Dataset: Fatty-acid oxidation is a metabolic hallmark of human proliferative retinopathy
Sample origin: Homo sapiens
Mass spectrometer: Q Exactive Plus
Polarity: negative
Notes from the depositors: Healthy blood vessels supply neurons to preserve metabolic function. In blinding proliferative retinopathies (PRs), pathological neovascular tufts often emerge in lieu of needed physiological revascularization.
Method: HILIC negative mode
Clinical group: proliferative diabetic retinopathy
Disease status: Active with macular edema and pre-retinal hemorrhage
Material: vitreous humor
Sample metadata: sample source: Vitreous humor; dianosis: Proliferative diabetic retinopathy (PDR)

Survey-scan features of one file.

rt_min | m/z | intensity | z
4.20 | 168.963 | 2.9e5 | -
4.20 | 187.973 | 2.4e5 | -
4.20 | 301.096 | 2.4e5 | -
4.20 | 188.970 | 2.2e5 | -
4.20 | 422.938 | 1.4e5 | -
4.20 | 272.882 | 1.3e5 | -
4.20 | 280.979 | 1.4e6 | 1
4.20 | 362.982 | 1.1e6 | 1
4.20 | 198.976 | 1.0e6 | 1
4.20 | 256.934 | 4.3e5 | -
4.20 | 257.070 | 3.6e5 | -
4.20 | 212.085 | 3.3e5 | -
4.20 | 470.257 | 3.0e5 | -
4.20 | 258.931 | 2.8e5 | -
4.20 | 275.072 | 1.9e5 | -
4.20 | 296.927 | 1.6e5 | -
4.20 | 156.965 | 1.5e5 | -
4.20 | 502.943 | 1.3e5 | -
4.20 | 514.302 | 1.2e5 | -
4.21 | 141.011 | 1.7e6 | -
4.21 | 102.957 | 3.6e5 | -
4.21 | 100.934 | 3.4e5 | -
4.21 | 212.067 | 2.8e5 | -
4.21 | 526.988 | 2.7e5 | -
4.21 | 140.964 | 2.3e5 | -
4.21 | 543.310 | 2.0e5 | -
4.21 | 238.968 | 1.4e5 | -
4.21 | 472.255 | 1.4e5 | -
4.21 | 476.289 | 1.4e5 | -
4.21 | 104.954 | 1.3e5 | -
4.21 | 446.239 | 1.2e5 | -
4.21 | 378.930 | 1.2e5 | -
4.21 | 487.284 | 1.2e6 | 1
4.21 | 178.051 | 7.9e5 | -
4.21 | 517.294 | 5.2e5 | -
4.21 | 444.985 | 4.6e5 | 1
4.21 | 212.065 | 3.0e5 | -
4.21 | 157.123 | 3.0e5 | -
4.21 | 444.242 | 2.7e5 | -
4.21 | 529.294 | 2.3e5 | -
4.21 | 503.297 | 1.8e5 | -
4.21 | 474.253 | 1.5e5 | -
4.21 | 419.210 | 1.5e5 | -
4.21 | 484.273 | 1.3e5 | -
4.21 | 501.299 | 5.3e5 | -
4.21 | 402.975 | 2.2e5 | -
4.22 | 503.279 | 5.8e5 | 1
4.22 | 320.971 | 3.9e5 | -
4.22 | 461.268 | 1.0e6 | 1
4.22 | 475.284 | 4.3e5 | -
4.22 | 309.218 | 2.1e5 | -
4.22 | 489.263 | 1.7e5 | -
4.22 | 519.292 | 1.7e5 | -
4.22 | 446.982 | 1.6e5 | -
4.22 | 531.310 | 1.5e5 | -
4.22 | 671.336 | 1.4e5 | -
4.22 | 325.213 | 1.4e5 | -
4.22 | 460.237 | 1.4e5 | -
4.22 | 322.968 | 1.4e5 | -
4.23 | 477.281 | 1.9e5 | -
4.23 | 418.226 | 1.7e5 | -
4.23 | 502.302 | 1.4e5 | -
4.23 | 608.991 | 1.3e5 | -
4.23 | 489.282 | 5.4e5 | 1
4.23 | 661.375 | 1.5e5 | -
4.23 | 518.297 | 1.4e5 | -
4.23 | 649.376 | 1.4e5 | -
4.23 | 178.087 | 1.3e5 | -
4.24 | 171.028 | 9.6e5 | -
4.24 | 214.079 | 1.9e5 | -
4.24 | 194.082 | 1.2e5 | -
4.24 | 225.024 | 2.6e5 | -
4.24 | 346.019 | 2.1e5 | -
4.24 | 619.347 | 1.5e5 | -
4.25 | 306.027 | 1.3e6 | 1
4.25 | 633.038 | 3.5e5 | -
4.25 | 635.360 | 3.4e5 | -
4.25 | 195.025 | 2.0e5 | -
4.25 | 381.010 | 2.0e5 | -
4.25 | 235.017 | 1.8e5 | -
4.25 | 137.036 | 1.5e5 | -
4.25 | 729.361 | 1.5e5 | -
4.25 | 637.357 | 1.4e5 | -
4.25 | 264.016 | 1.4e5 | -
4.25 | 261.127 | 1.3e5 | -
4.25 | 209.004 | 5.6e5 | -
4.25 | 359.031 | 2.9e5 | -
4.25 | 410.988 | 2.0e5 | -
4.26 | 551.032 | 1.0e6 | -
4.26 | 291.007 | 8.2e5 | -
4.26 | 277.028 | 5.4e5 | -
4.26 | 492.286 | 3.4e5 | -
4.26 | 175.051 | 2.1e5 | -
4.26 | 143.991 | 1.9e5 | -
4.26 | 568.387 | 1.7e5 | -
4.26 | 591.026 | 1.6e5 | -
4.26 | 428.023 | 1.4e5 | -
4.26 | 82.003 | 1.4e5 | -
4.26 | 141.011 | 1.5e6 | -
4.26 | 541.338 | 2.3e5 | -
4.26 | 482.320 | 1.3e5 | -
4.27 | 141.028 | 3.0e5 | -
4.27 | 139.979 | 1.2e5 | -
4.27 | 509.022 | 4.0e5 | -
4.27 | 442.271 | 3.2e5 | -
4.27 | 537.016 | 1.3e5 | -
4.28 | 331.000 | 1.9e5 | -
4.28 | 427.019 | 9.9e5 | -
4.28 | 538.346 | 2.6e5 | -
4.28 | 438.276 | 1.5e5 | -
4.28 | 627.360 | 1.3e5 | -
4.28 | 439.307 | 2.6e5 | -
4.28 | 469.289 | 2.4e5 | -
4.28 | 455.014 | 2.2e5 | -
4.28 | 426.294 | 1.9e5 | -
4.28 | 317.021 | 1.7e5 | -
4.28 | 389.031 | 1.7e5 | -
4.28 | 709.355 | 1.4e5 | -
4.29 | 552.035 | 2.0e5 | -
4.29 | 130.087 | 1.6e5 | -
4.29 | 212.090 | 1.5e5 | -
4.29 | 499.328 | 5.3e5 | -
4.29 | 196.073 | 3.9e5 | -
4.29 | 482.302 | 3.5e5 | -
4.29 | 441.035 | 1.9e5 | -
4.29 | 448.260 | 1.7e5 | -
4.29 | 673.377 | 1.6e5 | -
4.29 | 399.024 | 1.4e5 | -
4.29 | 409.278 | 1.3e5 | -
4.30 | 525.344 | 1.5e6 | 1
4.30 | 364.239 | 8.2e5 | -
4.30 | 388.030 | 7.5e5 | -
4.30 | 691.388 | 2.9e5 | -
4.30 | 492.990 | 2.4e5 | -
4.30 | 515.299 | 2.2e5 | -
4.30 | 424.260 | 2.1e5 | -
4.30 | 535.328 | 2.1e5 | -
4.30 | 601.343 | 1.5e5 | -
4.30 | 506.302 | 1.5e5 | -
4.30 | 130.944 | 1.4e5 | -
4.30 | 287.098 | 1.3e5 | -
4.30 | 711.352 | 1.3e5 | -
4.30 | 436.279 | 1.2e5 | -
4.30 | 413.004 | 1.2e5 | -
4.30 | 149.046 | 2.2e5 | -
4.30 | 419.281 | 1.2e5 | -
4.31 | 727.364 | 1.8e5 | -
4.31 | 272.089 | 1.5e5 | -
4.31 | 510.296 | 1.7e5 | -
4.31 | 333.262 | 1.4e5 | -
4.31 | 257.046 | 9.0e5 | -
4.31 | 235.112 | 3.5e5 | -
4.31 | 431.281 | 2.8e5 | 1
4.31 | 303.005 | 2.7e5 | -
4.31 | 328.985 | 1.8e5 | -
4.31 | 339.050 | 1.4e5 | -
4.31 | 132.030 | 1.3e5 | -
4.32 | 263.012 | 1.6e6 | -
4.32 | 128.005 | 2.3e5 | -
4.32 | 123.012 | 1.2e5 | -
4.32 | 709.353 | 1.9e5 | -
4.32 | 574.995 | 1.5e5 | -
4.32 | 510.345 | 1.2e5 | -
4.33 | 385.008 | 2.0e5 | -
4.33 | 580.387 | 1.7e5 | -
4.33 | 105.019 | 8.1e5 | -
4.33 | 75.009 | 3.0e5 | -
4.33 | 358.946 | 1.2e5 | -
4.34 | 373.011 | 4.7e5 | -
4.34 | 141.029 | 2.3e5 | -
4.34 | 509.313 | 2.2e5 | -
4.34 | 187.023 | 2.1e5 | -
4.34 | 144.024 | 1.5e5 | -
4.34 | 270.102 | 1.5e5 | -
4.34 | 471.034 | 1.3e5 | -
4.34 | 179.038 | 1.2e5 | -
4.34 | 141.024 | 1.1e6 | -
4.34 | 141.026 | 6.6e5 | -
4.34 | 450.294 | 3.2e5 | -
4.34 | 551.359 | 3.0e5 | -
4.34 | 214.079 | 2.6e5 | -
4.34 | 507.295 | 2.2e5 | -
4.34 | 500.331 | 1.5e5 | -
4.34 | 495.334 | 1.4e5 | -
4.34 | 83.011 | 1.3e5 | -
4.35 | 617.349 | 3.3e5 | -
4.35 | 175.035 | 2.3e5 | -
4.35 | 435.293 | 1.2e5 | -
4.35 | 217.033 | 4.6e5 | -
4.35 | 136.033 | 3.2e5 | -
4.35 | 643.365 | 1.6e5 | -
4.35 | 289.073 | 1.3e5 | -
4.35 | 212.065 | 3.7e5 | -
4.35 | 205.160 | 1.3e5 | -
4.36 | 306.149 | 1.8e5 | -
4.36 | 366.226 | 1.3e5 | -
4.36 | 349.257 | 1.7e5 | -
4.36 | 358.946 | 1.3e5 | -
4.37 | 528.355 | 2.0e5 | -
4.37 | 539.323 | 1.7e5 | -
4.37 | 618.353 | 1.2e5 | -
4.38 | 510.296 | 1.9e5 | -
4.38 | 382.202 | 1.7e5 | -
4.38 | 116.972 | 6.3e5 | -
4.39 | 495.304 | 2.4e5 | -
4.39 | 382.249 | 1.6e5 | -
4.39 | 580.387 | 1.5e5 | -
4.39 | 636.364 | 1.3e5 | -
4.39 | 248.997 | 1.3e5 | -
4.40 | 212.065 | 3.3e5 | -
4.41 | 174.041 | 1.6e5 | -
4.41 | 593.332 | 1.3e5 | -
4.41 | 469.270 | 1.5e5 | -
4.41 | 212.089 | 1.2e5 | -
4.42 | 163.025 | 2.0e5 | -
4.42 | 418.249 | 1.4e5 | -
4.42 | 278.154 | 2.9e5 | -
4.42 | 175.035 | 2.1e5 | -
4.43 | 179.056 | 9.7e5 | -
4.43 | 161.046 | 2.0e5 | -
4.43 | 214.079 | 1.8e5 | -
4.43 | 83.036 | 1.6e5 | -
4.43 | 581.371 | 3.1e5 | -
4.43 | 101.024 | 2.5e5 | -
4.43 | 149.046 | 2.2e5 | -
4.43 | 496.281 | 1.5e5 | -
4.44 | 468.286 | 9.5e5 | -
4.44 | 408.284 | 7.2e5 | -
4.44 | 435.276 | 5.4e5 | -
4.44 | 481.318 | 4.2e5 | 1
4.44 | 489.323 | 1.5e5 | -
4.44 | 567.355 | 1.3e5 | -
4.44 | 474.323 | 1.2e5 | -
4.44 | 94.981 | 1.3e6 | -
4.44 | 212.067 | 2.9e5 | -
4.44 | 661.375 | 1.6e5 | -
4.44 | 391.257 | 1.4e5 | -
4.45 | 136.033 | 4.5e5 | -
4.45 | 299.006 | 3.9e5 | -
4.45 | 145.098 | 1.3e6 | -
4.46 | 217.033 | 4.8e5 | -
4.46 | 508.317 | 3.6e5 | -
4.46 | 103.040 | 1.5e5 | -
4.46 | 492.990 | 1.4e5 | -
4.46 | 486.316 | 4.2e5 | -
4.46 | 143.024 | 1.6e5 | -
4.46 | 141.030 | 1.5e5 | -
4.46 | 619.348 | 1.2e5 | -
4.47 | 425.292 | 8.8e5 | -
4.47 | 157.012 | 3.6e5 | -
4.47 | 414.255 | 3.2e5 | -
4.47 | 347.212 | 1.3e5 | -
4.47 | 71.014 | 1.2e5 | -
4.47 | 365.223 | 6.7e5 | -
4.47 | 75.009 | 2.2e5 | -
4.47 | 580.387 | 1.7e5 | -
4.47 | 495.334 | 1.4e5 | -
4.47 | 435.293 | 1.3e5 | -
4.47 | 477.341 | 1.3e5 | -
4.47 | 479.302 | 1.3e5 | -
4.47 | 419.281 | 1.2e5 | -
4.48 | 449.292 | 1.2e6 | -
4.48 | 527.323 | 2.3e5 | -
4.48 | 512.331 | 1.0e6 | 1
4.48 | 215.074 | 2.7e5 | -
4.48 | 261.127 | 1.8e5 | -
4.48 | 178.051 | 1.8e5 | -
4.48 | 463.013 | 1.3e5 | -
4.48 | 549.343 | 1.2e5 | -
4.49 | 383.234 | 2.1e5 | -
4.49 | 568.387 | 1.8e5 | -
4.49 | 477.323 | 1.7e5 | -
4.49 | 625.398 | 1.4e5 | -
4.50 | 509.313 | 2.1e5 | 1
4.50 | 185.091 | 1.8e5 | -
4.50 | 227.101 | 1.1e6 | 1
4.50 | 299.117 | 5.1e5 | 1
4.50 | 637.358 | 1.5e5 | -
4.50 | 213.086 | 4.4e5 | -
4.50 | 498.315 | 1.7e5 | -
4.50 | 287.098 | 1.4e5 | -
4.50 | 195.058 | 1.3e5 | -
4.51 | 420.265 | 2.9e5 | -
4.51 | 155.046 | 2.3e5 | -
4.51 | 453.287 | 1.9e5 | -
4.51 | 225.024 | 1.7e5 | -
4.51 | 141.011 | 1.4e6 | -
4.51 | 131.083 | 9.9e5 | -
4.51 | 409.278 | 1.3e5 | -
4.52 | 309.105 | 1.4e5 | -
4.53 | 212.067 | 3.2e5 | -
4.53 | 599.381 | 2.8e5 | 1
4.53 | 450.323 | 2.8e5 | -
4.53 | 175.051 | 2.3e5 | -
4.53 | 357.170 | 1.6e5 | -
4.53 | 597.413 | 1.2e5 | -
4.53 | 554.372 | 4.7e5 | -
4.53 | 321.197 | 1.9e5 | -
4.53 | 447.276 | 1.5e5 | -
4.53 | 643.364 | 1.4e5 | -
4.53 | 475.307 | 3.0e5 | -
4.53 | 283.029 | 2.2e5 | -
4.53 | 492.334 | 1.6e5 | -
4.53 | 477.323 | 1.5e5 | -
4.53 | 464.310 | 1.5e5 | -
4.53 | 365.242 | 1.4e5 | -
4.53 | 249.977 | 1.3e5 | -
4.53 | 593.332 | 1.2e5 | -
4.54 | 418.249 | 1.8e5 | -
4.54 | 349.192 | 1.3e5 | -
4.54 | 507.333 | 1.3e5 | -
4.54 | 457.297 | 1.5e5 | -
4.54 | 147.030 | 1.4e5 | -
4.55 | 463.307 | 6.8e5 | -
4.55 | 175.051 | 2.6e5 | -
4.55 | 199.107 | 2.1e5 | -
4.55 | 141.033 | 1.8e5 | -
4.55 | 385.008 | 1.2e5 | -
4.55 | 165.040 | 1.2e6 | -
4.55 | 181.051 | 1.2e5 | -
4.56 | 212.089 | 1.3e5 | -
4.56 | 507.295 | 1.4e5 | -
4.57 | 141.011 | 1.4e6 | -
4.57 | 175.035 | 2.7e5 | -
4.57 | 218.007 | 1.5e5 | -
4.57 | 138.020 | 1.2e5 | -
4.57 | 382.202 | 1.3e5 | -
4.58 | 492.334 | 1.6e5 | -
4.58 | 85.027 | 2.3e5 | -
4.58 | 555.375 | 1.6e5 | -
4.59 | 494.302 | 9.7e5 | -
4.59 | 108.996 | 9.0e5 | -
4.59 | 471.297 | 3.8e5 | -
4.59 | 286.105 | 3.3e5 | -
4.59 | 175.051 | 3.2e5 | -
4.59 | 214.082 | 2.4e5 | -
4.59 | 448.260 | 2.0e5 | -
4.59 | 347.212 | 1.6e5 | -
4.59 | 103.040 | 1.3e5 | -
4.59 | 468.305 | 2.1e5 | -
4.59 | 392.234 | 1.4e5 | -
4.60 | 175.036 | 2.6e5 | -
4.60 | 141.011 | 1.2e6 | -
4.60 | 196.054 | 1.7e5 | -
4.61 | 192.070 | 6.4e5 | 1
4.61 | 273.241 | 1.7e5 | -
4.61 | 390.255 | 7.0e5 | -
4.61 | 101.024 | 2.2e5 | -
4.61 | 157.033 | 2.2e5 | -
4.61 | 507.333 | 1.5e5 | -
4.61 | 317.021 | 1.2e5 | -
4.62 | 497.313 | 6.6e5 | -
4.62 | 523.328 | 2.5e5 | -
4.62 | 580.387 | 1.7e5 | -
4.62 | 673.377 | 1.4e5 | -
4.62 | 141.012 | 1.2e6 | -
4.62 | 108.996 | 9.2e5 | -
4.63 | 169.017 | 3.9e5 | -
4.63 | 174.059 | 3.8e5 | -
4.63 | 454.271 | 1.9e5 | -
4.63 | 328.985 | 1.4e5 | -
4.63 | 382.202 | 1.2e5 | -
4.63 | 478.271 | 1.2e5 | -
4.64 | 142.023 | 2.5e5 | -
4.64 | 175.054 | 1.4e5 | -
4.64 | 141.011 | 1.2e6 | -
4.64 | 212.065 | 3.9e5 | -
4.64 | 406.250 | 3.8e5 | -
4.64 | 175.037 | 2.7e5 | -
4.64 | 461.291 | 2.4e5 | 1
4.64 | 141.071 | 1.7e5 | -
4.64 | 261.057 | 1.2e5 | -
4.65 | 257.070 | 7.4e5 | -
4.65 | 175.035 | 2.8e5 | -
4.65 | 474.276 | 1.2e5 | -
4.65 | 425.244 | 1.2e5 | -
4.65 | 493.318 | 8.0e5 | 1
4.65 | 467.302 | 7.5e5 | -
4.65 | 537.343 | 7.3e5 | -
4.65 | 272.089 | 1.9e5 | -
4.65 | 507.296 | 1.4e5 | -
4.65 | 463.271 | 1.3e5 | -
4.65 | 243.030 | 1.3e5 | -
4.65 | 408.265 | 1.2e5 | -
4.65 | 377.186 | 1.2e5 | -
4.65 | 417.273 | 1.2e5 | -
4.65 | 263.107 | 2.5e5 | -
4.65 | 304.170 | 1.8e5 | -
4.65 | 141.032 | 1.5e5 | -
4.66 | 76.970 | 5.6e5 | -
4.66 | 476.339 | 4.2e5 | -
4.66 | 71.014 | 1.2e5 | -
4.66 | 451.308 | 3.1e5 | -
4.67 | 450.276 | 2.1e5 | -
4.67 | 476.310 | 1.2e5 | -
4.67 | 416.270 | 4.0e5 | -
4.67 | 539.322 | 1.8e5 | -
4.67 | 365.242 | 1.5e5 | -
4.68 | 253.075 | 5.9e5 | -
4.68 | 432.265 | 2.4e5 | -
